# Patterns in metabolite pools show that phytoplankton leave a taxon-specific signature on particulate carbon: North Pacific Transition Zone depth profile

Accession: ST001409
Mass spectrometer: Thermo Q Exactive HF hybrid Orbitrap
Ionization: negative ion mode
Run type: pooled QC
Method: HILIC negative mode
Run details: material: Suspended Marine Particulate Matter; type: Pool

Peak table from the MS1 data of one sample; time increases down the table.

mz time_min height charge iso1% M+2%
132.056 5.43 3.7e5 - - -
82.029 5.43 3.1e5 - - -
81.045 5.43 2.6e5 - - -
120.056 5.43 2.0e5 - - -
124.051 5.43 1.8e5 - - -
171.066 5.43 1.5e5 - - -
96.976 5.45 1.0e5 - - -
104.042 5.45 9.4e4 - - -
348.870 5.46 1.4e5 - - -
160.911 5.46 1.3e5 - - -
74.993 5.46 1.2e5 - - -
124.001 5.46 7.4e4 - - -
91.039 5.49 3.2e5 - - -
137.940 5.49 1.3e5 - - -
213.073 5.49 1.1e5 - - -
60.979 5.51 1.8e5 - - -
167.053 5.51 1.3e5 - - -
158.008 5.52 1.2e5 - - -
60.974 5.54 2.0e5 - - -
61.009 5.55 1.6e5 - - -
61.003 5.57 2.9e5 - - -
112.985 5.58 1.1e5 - - -
136.040 5.60 1.7e5 - - -
227.564 5.63 2.3e5 - - -
172.007 5.64 2.6e5 - - -
111.019 5.64 1.4e5 - - -
194.868 5.64 8.0e4 - - -
104.042 5.67 1.0e5 - - -
284.268 5.70 1.6e5 - - -
381.204 5.72 2.2e5 - - -
72.992 5.72 1.5e5 - - -
143.071 5.73 9.0e4 - - -
243.063 5.75 1.3e5 - - -
112.985 5.76 8.2e4 - - -
180.094 5.78 1.6e5 - - -
127.896 5.78 1.1e5 - - -
61.027 5.79 3.7e5 - - -
61.009 5.81 2.0e5 - - -
60.975 5.83 2.3e5 - - -
188.939 5.83 1.5e5 - - -
